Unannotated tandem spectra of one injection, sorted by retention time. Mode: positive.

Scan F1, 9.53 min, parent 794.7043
mz: 794.7058; 495.4303; 494.4238; 496.4347; 493.4164; 576.4966; 605.5352; 521.4469; 497.4424; 522.4533; 777.6709; 577.5017; 520.4360; 604.5363; 603.5255; 549.4783; 548.4708; 579.5175; 578.5150; 519.4324; 492.4076; 575.4904; 550.4821; 523.4565; 574.4940; 518.4348; 547.4532; 759.6816
Abundance: 100; 14; 11; 9; 7; 6; 6; 6; 5; 5; 5; 5; 5; 5; 4; 4; 3; 3; 3; 3; 3; 3; 2; 2; 2; 2; 1; 1

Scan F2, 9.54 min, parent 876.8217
mz: 577.5162; 603.5147; 859.7285; 563.5051; 619.5215; 102.1292; 620.5301; 591.4941; 653.5464; 578.5200; 579.5222; 617.5148; 575.5170; 589.4863; 601.5242; 575.4866; 858.6989; 841.7523; 827.7095; 116.1453; 602.5279; 575.3843; 841.7195; 529.4268; 591.5247; 313.2618; 597.4841; 859.6620
Abundance: 100; 95; 54; 40; 26; 25; 25; 20; 17; 16; 15; 14; 13; 13; 12; 11; 10; 9; 9; 8; 8; 7; 7; 7; 7; 7; 7; 7

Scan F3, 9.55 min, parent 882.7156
mz: 882.7207; 865.6902; 565.5193; 591.5312; 577.5167; 847.6851; 583.4381; 865.7882; 611.4589; 575.5037; 585.4551; 601.5207; 609.4615; 587.4567; 573.4842; 599.5059; 609.4373; 247.1679; 847.7594; 275.1997; 563.5163; 273.1884; 573.5031; 551.5074
Abundance: 100; 72; 13; 10; 5; 5; 5; 4; 4; 4; 3; 3; 3; 3; 3; 3; 2; 2; 2; 2; 2; 2; 2; 1

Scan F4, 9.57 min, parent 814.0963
mz: 590.5138; 591.5345; 591.5516; 521.4634; 88.1113; 599.4958; 590.5412; 516.5070; 513.4003; 467.4052; 161.1278; 576.4966
Abundance: 100; 50; 38; 35; 29; 25; 25; 23; 23; 22; 20; 12

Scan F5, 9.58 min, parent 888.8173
mz: 577.5111; 575.5020; 871.7296; 576.5061; 615.4978; 589.4805; 853.7255; 591.4953; 601.5176; 603.5317; 88.1143; 617.5129; 602.5198; 116.1441; 573.4876; 600.5026; 604.5375; 605.5380; 339.2902; 551.5040; 277.2150; 571.4747; 579.5242; 549.4904; 599.5054; 597.4847; 578.5220; 89.1173
Abundance: 100; 94; 92; 79; 72; 30; 26; 22; 19; 17; 15; 14; 10; 6; 5; 4; 4; 4; 3; 3; 3; 3; 3; 3; 3; 3; 3; 3

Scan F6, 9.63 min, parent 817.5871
mz: 520.4425; 600.5051; 519.4395; 800.6815; 522.4584; 599.5020; 518.4274; 521.4550; 546.4582; 602.5208; 517.4235; 574.4897; 572.4741; 544.4432; 545.4548; 782.6701; 573.4863; 601.5184; 571.4716; 543.4396; 261.2212; 548.4737; 799.6788; 263.2368; 576.5053; 547.4713; 262.2246; 815.0852
Abundance: 100; 88; 71; 62; 47; 38; 35; 31; 25; 24; 24; 22; 19; 16; 15; 12; 11; 10; 9; 9; 6; 6; 4; 4; 4; 4; 3; 3

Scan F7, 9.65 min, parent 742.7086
mz: 469.4159; 525.4791; 497.4486; 468.4134; 496.4452; 524.4767; 467.4103; 495.4426; 553.5110; 523.4714; 552.5063; 440.3850; 441.3891; 551.5081; 439.3826; 211.2079; 581.5398; 212.2115
Abundance: 100; 97; 90; 83; 80; 69; 36; 27; 25; 19; 15; 6; 4; 4; 3; 3; 2; 2

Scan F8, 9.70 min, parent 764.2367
mz: 577.5236; 575.5041; 523.4900; 467.4021; 491.4067; 547.4593; 493.4324; 491.4199
Abundance: 100; 41; 36; 31; 23; 12; 12; 12

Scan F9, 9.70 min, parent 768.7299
mz: 495.4322; 551.4943; 523.4634; 494.4283; 468.4125; 579.5249; 469.4160; 550.4909; 522.4597; 578.5216; 497.4468; 496.4431; 467.4089; 493.4242; 521.4537; 549.4875; 525.4794; 524.4767; 577.5178; 751.6712; 553.5103; 466.3983; 607.5577; 552.5064; 266.2575
Abundance: 100; 94; 91; 81; 73; 73; 64; 63; 58; 41; 34; 32; 31; 30; 21; 17; 16; 13; 10; 6; 4; 4; 3; 3; 2

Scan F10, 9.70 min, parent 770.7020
mz: 770.7012; 469.4143; 495.4348; 496.4353; 552.4984; 551.4938; 497.4406; 524.4705; 553.5007; 580.5260; 579.5192; 470.4157; 525.4666; 468.4150; 523.4645; 494.4287; 522.4612; 471.4226; 499.4597; 581.5259; 550.5023; 498.4493; 578.5202; 527.4914; 521.4565; 526.4788; 470.4334; 581.5695
Abundance: 100; 14; 14; 14; 13; 11; 10; 10; 10; 9; 9; 8; 7; 6; 6; 6; 5; 5; 4; 4; 4; 3; 3; 2; 2; 2; 2; 2

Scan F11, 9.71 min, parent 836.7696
mz: 836.7615; 577.5195; 88.1136; 605.5472; 549.4867; 551.5040; 523.4658; 819.7000; 563.4651; 579.5382; 575.6785
Abundance: 100; 56; 26; 17; 13; 9; 5; 3; 3; 2; 1

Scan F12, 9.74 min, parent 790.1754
mz: 490.4948; 772.7346; 493.4291; 545.4515; 772.7991; 495.4408; 252.2662; 575.5062; 519.4449
Abundance: 100; 84; 41; 34; 34; 22; 19; 12; 6

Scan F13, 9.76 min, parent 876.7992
mz: 876.7919; 102.1292; 579.5239; 603.5380; 577.5245; 589.5143; 575.5017; 859.6927; 859.7888; 620.5466; 563.5123; 594.5080; 618.5232; 547.4702; 619.5420; 578.5057; 859.7477; 88.1145; 619.5069; 605.5261; 102.0943; 74.0961; 620.5099
Abundance: 100; 30; 4; 4; 4; 2; 2; 2; 2; 2; 1; 1; 1; 1; 1; 1; 1; 1; 1; 1; 1; 1; 1

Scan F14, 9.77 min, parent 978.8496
mz: 978.8378; 102.1281; 792.7127; 597.4747; 617.5131; 116.1407; 100.1153; 577.5243
Abundance: 100; 40; 12; 4; 2; 2; 1; 1

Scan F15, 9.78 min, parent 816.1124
mz: 516.5109; 517.4248; 798.7745; 573.4913; 518.5523; 519.4364; 599.4924; 798.7451; 543.4380; 521.4650; 495.4382; 252.2665; 250.2530; 601.5313; 518.5154
Abundance: 100; 56; 56; 43; 43; 27; 22; 21; 16; 10; 8; 7; 7; 6; 5

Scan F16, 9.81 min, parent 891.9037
mz: 578.5211; 874.7516; 618.5150; 577.5175; 579.5266; 592.5023; 580.5291; 617.5120; 116.1446; 604.5365; 591.4962; 576.5082; 88.1134; 856.7473; 603.5287; 575.5043; 117.1471; 574.4858; 600.5070; 494.3991; 605.5449; 102.1273; 89.1166; 590.4830; 550.4850; 606.5287; 594.5151; 279.2301
Abundance: 100; 75; 68; 44; 39; 33; 30; 29; 23; 18; 16; 16; 11; 10; 10; 9; 5; 4; 4; 4; 4; 4; 3; 3; 3; 3; 3; 3

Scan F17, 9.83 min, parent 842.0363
mz: 544.5417; 825.6919; 521.4554; 495.4449; 624.5204; 547.4698; 523.4671; 496.4440; 545.4595; 824.7803; 600.5127; 568.4447; 552.4918; 567.4558; 617.5481; 602.5031; 601.5348; 525.4760; 524.4703; 519.4498; 250.2518; 618.5253; 580.5265; 578.5117; 575.5054; 311.2398; 553.5008; 550.4965
Abundance: 100; 94; 92; 91; 89; 76; 66; 65; 64; 46; 43; 34; 28; 24; 20; 20; 20; 19; 18; 18; 18; 15; 15; 15; 15; 14; 14; 14

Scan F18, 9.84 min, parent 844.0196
mz: 826.6973; 522.4595; 598.4885; 548.4747; 546.4575; 547.4722; 521.4557; 545.4554; 570.4586; 576.5035; 597.4863; 626.5229; 599.5026; 544.4428; 600.5057; 572.4753; 573.4856; 571.4710; 827.7112; 574.4913; 524.4729; 496.4424; 569.4550; 808.6851; 549.4868; 575.5031; 495.4411; 543.4398
Abundance: 100; 83; 62; 61; 55; 49; 49; 42; 31; 27; 23; 22; 22; 20; 20; 20; 19; 16; 16; 15; 15; 15; 14; 13; 13; 13; 12; 11

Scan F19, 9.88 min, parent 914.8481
mz: 603.5334; 897.7476; 88.1138; 601.5198; 605.5489; 615.4962; 577.5197
Abundance: 100; 22; 19; 7; 7; 6; 5

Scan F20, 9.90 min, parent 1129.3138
mz: 1129.3265; 355.0705; 429.0839; 430.0985; 281.0492; 356.0646; 356.0808; 504.1191; 221.0838; 416.0223; 281.0646; 207.0407
Abundance: 100; 17; 16; 16; 10; 9; 8; 8; 5; 4; 3; 1

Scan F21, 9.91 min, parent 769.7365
mz: 496.4436; 524.4753; 523.4709; 552.5064; 495.4401; 551.4998; 468.4128; 467.4068; 580.5339
Abundance: 100; 84; 35; 25; 21; 10; 5; 3; 3

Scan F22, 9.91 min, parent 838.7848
mz: 838.7777; 88.1132; 551.5017; 579.5294; 522.4554; 523.4745; 535.4711; 561.4880; 550.4926; 773.5434; 547.4781; 551.5297; 607.5378; 607.5727; 533.4367; 523.4559; 496.4601; 495.4511; 778.6824
Abundance: 100; 34; 12; 9; 4; 3; 2; 2; 2; 2; 1; 1; 1; 1; 1; 1; 1; 1; 1

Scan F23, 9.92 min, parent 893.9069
mz: 116.1439; 876.7675; 620.5267; 578.5201; 594.5126; 548.4747; 577.5114; 575.5044; 117.1468; 592.5024; 619.5155; 547.4650; 602.5281; 573.4861; 576.5032; 88.1135; 580.5474; 877.7333; 597.4771; 648.4892; 606.5424; 876.7025; 593.5128; 599.5070; 599.4911; 579.5378; 571.4735; 591.4971
Abundance: 100; 85; 56; 41; 25; 23; 22; 17; 16; 14; 14; 13; 12; 11; 11; 9; 7; 7; 7; 7; 7; 6; 6; 5; 5; 4; 4; 4

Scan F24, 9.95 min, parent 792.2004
mz: 519.4517; 495.4408; 493.4165; 519.4272; 575.4926
Abundance: 100; 88; 52; 45; 19

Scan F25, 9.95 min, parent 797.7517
mz: 524.4680; 523.4627; 551.4931; 552.4962; 497.4464; 580.5253; 522.4590; 579.5217; 496.4424; 550.4894; 498.4517; 525.4772; 526.4826; 578.5220; 521.4551; 495.4436; 549.4818; 553.5084; 554.5171; 577.5262; 608.5673; 780.7053; 494.4300
Abundance: 100; 97; 85; 73; 60; 51; 51; 45; 39; 37; 36; 34; 27; 18; 16; 15; 13; 8; 6; 6; 6; 5; 3

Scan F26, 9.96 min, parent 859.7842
mz: 562.4899; 600.5046; 561.4868; 842.7262; 599.5015; 574.4870; 588.5031; 560.4755; 564.5060; 602.5222; 563.5024; 573.4858; 559.4712; 587.5048; 586.4913; 601.5168; 576.5040; 824.7194; 841.8163; 585.4899; 575.4993; 263.2403; 261.2211
Abundance: 100; 59; 55; 49; 26; 24; 24; 20; 18; 12; 11; 11; 10; 10; 10; 6; 6; 6; 6; 5; 3; 3; 2

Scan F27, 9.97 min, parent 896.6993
mz: 599.5019; 879.7421; 601.5174; 597.4870; 575.5024; 861.7310; 625.5192; 623.4999; 261.2219; 263.2373; 337.2735; 573.4880
Abundance: 100; 51; 42; 41; 10; 5; 4; 3; 3; 3; 2; 2

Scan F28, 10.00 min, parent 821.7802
mz: 548.4751; 576.5064; 522.4600; 524.4755; 550.4909; 547.4724; 521.4567; 575.5034; 523.4725; 604.5385; 549.4874; 578.5222; 603.5342; 577.5185; 804.7155; 520.4459; 263.2376; 819.1133; 519.4417
Abundance: 100; 88; 86; 64; 64; 55; 52; 40; 38; 34; 33; 21; 12; 9; 9; 3; 2; 2; 2

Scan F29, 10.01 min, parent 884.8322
mz: 587.5024; 599.5010; 867.7382; 589.5189; 585.4853; 597.4862; 601.5191; 866.8331; 849.7286; 561.4905; 263.2356; 625.5241; 613.5190; 563.5005; 575.4997; 337.2699; 261.2205
Abundance: 100; 64; 44; 30; 25; 13; 11; 9; 5; 4; 3; 3; 3; 2; 2; 2; 2

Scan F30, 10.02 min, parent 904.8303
mz: 904.8235; 102.1283; 901.9533; 631.4730; 88.1114; 887.7253; 603.5266; 601.5137; 577.5125
Abundance: 100; 34; 2; 2; 1; 1; 1; 1; 1

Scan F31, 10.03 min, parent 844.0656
mz: 547.4668; 599.5075; 827.7172; 571.4592; 545.4603; 826.7070; 575.4932; 549.4846; 573.4960; 549.4688; 599.4790; 261.2196; 549.4998; 546.4573; 546.5728; 545.4341; 598.4877; 263.2526; 546.5316; 546.5513; 544.5273; 523.4720; 576.5038
Abundance: 100; 77; 75; 57; 55; 54; 49; 41; 28; 27; 23; 14; 14; 12; 12; 12; 8; 8; 8; 8; 8; 8; 4

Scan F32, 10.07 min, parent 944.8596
mz: 944.8514; 116.1436; 88.1134; 599.4998; 623.5054; 927.7383; 89.1167; 603.5341; 632.5675; 577.5090; 645.5364; 647.5140; 645.4991; 625.5179; 74.0972; 573.4943
Abundance: 100; 28; 12; 6; 4; 3; 3; 2; 1; 1; 1; 1; 1; 1; 1; 1

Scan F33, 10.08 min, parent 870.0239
mz: 524.4737; 523.4729; 596.4741; 852.7106; 597.4888; 573.4893; 575.4998; 624.4978; 853.7396; 574.4935; 852.7329; 834.7249; 547.4789; 599.4820; 624.5209; 623.5090; 521.4677; 571.4711; 311.2336; 572.4712; 548.4884; 853.7156; 313.2711; 550.4832; 312.2432; 595.4738; 572.5502; 572.5834
Abundance: 100; 49; 29; 24; 23; 19; 18; 15; 14; 9; 8; 8; 8; 7; 7; 7; 7; 6; 5; 5; 5; 5; 5; 5; 4; 4; 4; 4

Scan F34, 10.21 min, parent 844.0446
mz: 523.4751; 549.4899; 577.5104; 601.5197; 575.5031; 587.5224; 825.7134; 601.4938; 603.5345; 549.4629
Abundance: 100; 99; 87; 44; 42; 27; 22; 15; 14; 12

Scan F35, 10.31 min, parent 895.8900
mz: 575.4989; 601.5224; 577.5162; 603.5402; 88.1142; 600.5149; 578.5118; 576.5084; 550.4799; 89.1135; 603.5170; 598.5059; 895.8771; 116.1436; 603.5594; 550.4984; 102.1309; 878.7366; 857.7599
Abundance: 100; 91; 68; 28; 22; 19; 19; 19; 11; 10; 10; 10; 8; 7; 7; 5; 4; 4; 4

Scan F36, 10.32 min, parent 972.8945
mz: 972.8848; 116.1439; 627.5378; 88.1135; 651.5160; 955.7816; 117.1448; 699.5228; 74.0989; 625.4952; 89.1152
Abundance: 100; 80; 7; 6; 4; 4; 3; 3; 2; 2; 2

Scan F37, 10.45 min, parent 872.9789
mz: 575.5020; 599.5020; 855.7410; 573.4865; 577.5165; 551.4999; 601.5172; 837.7297; 261.2215; 313.2731; 603.5351; 263.2374; 549.4863; 627.5337; 571.4712
Abundance: 100; 97; 52; 43; 38; 19; 14; 6; 4; 4; 4; 3; 3; 2; 2

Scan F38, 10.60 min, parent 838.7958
mz: 565.5131; 564.5036; 579.5250; 539.4924; 538.4899; 537.4855; 551.5000; 578.5194; 563.5029; 593.5450; 553.5126; 550.4940; 577.5207; 592.5387; 552.5073; 567.5281; 523.4671; 536.4703; 566.5225
Abundance: 100; 46; 39; 34; 34; 32; 29; 24; 15; 9; 8; 8; 7; 6; 6; 4; 3; 3; 3

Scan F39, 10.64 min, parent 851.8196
mz: 578.5209; 577.5172; 552.5053; 551.5024; 550.4891; 606.5527; 549.4859
Abundance: 100; 51; 49; 28; 7; 5; 4

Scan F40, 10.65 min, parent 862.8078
mz: 563.5017; 589.5175; 575.5013; 577.5178; 565.5189; 603.5327; 561.4861; 591.5359; 549.4828; 845.7540; 617.5626; 605.5516
Abundance: 100; 87; 44; 43; 41; 36; 11; 9; 7; 5; 2; 2

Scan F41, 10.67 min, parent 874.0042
mz: 577.5158; 600.5010; 575.4907; 551.5097; 856.7356; 599.5098; 576.4967; 576.5143; 617.5402; 603.5473; 599.4816; 574.4832; 551.4962
Abundance: 100; 51; 50; 48; 42; 33; 25; 23; 19; 14; 9; 9; 9

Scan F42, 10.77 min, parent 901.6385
mz: 603.5325; 601.5117; 602.5248; 604.5307; 605.5475; 627.5221; 579.5256; 602.5046; 884.7890; 885.7947; 580.5299; 629.5552; 629.5259; 600.5052; 884.7463; 883.7528; 599.4861; 575.5016; 885.7687; 606.5464; 600.4786; 577.4960; 269.2271; 263.2396; 604.5743; 339.2874
Abundance: 100; 49; 44; 33; 29; 16; 12; 10; 10; 10; 9; 9; 7; 7; 4; 4; 4; 4; 3; 3; 3; 3; 2; 2; 2; 2

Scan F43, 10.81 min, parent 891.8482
mz: 592.5359; 591.5331; 604.5360; 603.5321; 618.5517; 578.5204; 590.5206; 577.5125; 617.5451; 594.5505; 606.5526; 589.5180; 874.7860; 593.5463; 605.5491; 576.5011
Abundance: 100; 53; 53; 25; 23; 17; 15; 11; 10; 8; 7; 7; 5; 4; 4; 3

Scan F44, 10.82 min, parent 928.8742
mz: 629.5477; 631.5651; 601.5165; 911.8046; 603.5329; 627.5313; 605.5490; 599.5017; 655.5649; 579.5331; 633.5811; 893.7981; 607.5654; 577.5200
Abundance: 100; 62; 54; 33; 31; 21; 13; 11; 8; 5; 4; 4; 4; 3

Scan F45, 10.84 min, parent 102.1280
mz: 102.1298; 60.0485; 58.0691; 74.0994; 60.0845; 72.0854
Abundance: 100; 15; 14; 10; 7; 4

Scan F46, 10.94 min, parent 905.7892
mz: 606.5518; 604.5374; 605.5490; 603.5336; 632.5682; 608.5686; 578.5215; 607.5659; 631.5652; 576.5056; 888.8069; 577.5175; 575.5017; 265.2527
Abundance: 100; 77; 64; 46; 14; 13; 8; 7; 7; 6; 6; 5; 4; 2

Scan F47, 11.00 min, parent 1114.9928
mz: 1114.9946; 841.7281; 855.7417; 577.5238; 843.7378; 587.5012; 561.4922; 575.5156; 605.5447; 869.7493; 561.4705; 817.7300; 841.7043; 599.5158; 823.7397; 615.5186; 815.7234; 573.5013; 563.5201; 559.4935; 559.4694; 869.7864; 603.5216; 601.5192; 599.4855; 813.6898; 815.7404; 573.4709
Abundance: 100; 27; 20; 13; 13; 10; 9; 9; 8; 8; 8; 7; 7; 6; 4; 4; 3; 3; 3; 3; 2; 2; 2; 2; 2; 2; 1; 1

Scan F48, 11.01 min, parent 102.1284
mz: 102.1300; 60.0483; 58.0690; 74.0984; 60.0849; 72.0837
Abundance: 100; 23; 20; 17; 9; 4

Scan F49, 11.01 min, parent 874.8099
mz: 575.5026; 601.5191; 577.5183; 603.5319; 857.7585; 428.3657; 839.7532
Abundance: 100; 87; 69; 20; 13; 5; 2

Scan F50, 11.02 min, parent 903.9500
mz: 604.5369; 603.5325; 602.5209; 606.5524; 886.7955; 601.5154; 605.5452; 630.5544; 576.5079; 629.5522
Abundance: 100; 52; 16; 14; 8; 7; 6; 3; 2; 2

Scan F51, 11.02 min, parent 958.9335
mz: 659.5951; 661.6113; 601.5179; 603.5336; 631.5657; 941.8530; 629.5497; 685.6131; 575.5034; 657.5813; 633.5830; 687.6295; 605.5495; 577.5195; 923.8420; 263.2368; 573.4858; 265.2521; 955.8065; 397.3683
Abundance: 100; 77; 71; 47; 36; 27; 19; 19; 18; 17; 10; 8; 6; 4; 4; 3; 3; 3; 2; 2

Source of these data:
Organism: Homo sapiens
Method: positive ion mode
Material: white adipose tissue
Treatment: vehicle control (untreated)
Study: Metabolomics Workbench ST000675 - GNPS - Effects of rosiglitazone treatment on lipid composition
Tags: Metabolomics Workbench, ST000675, MS analysis
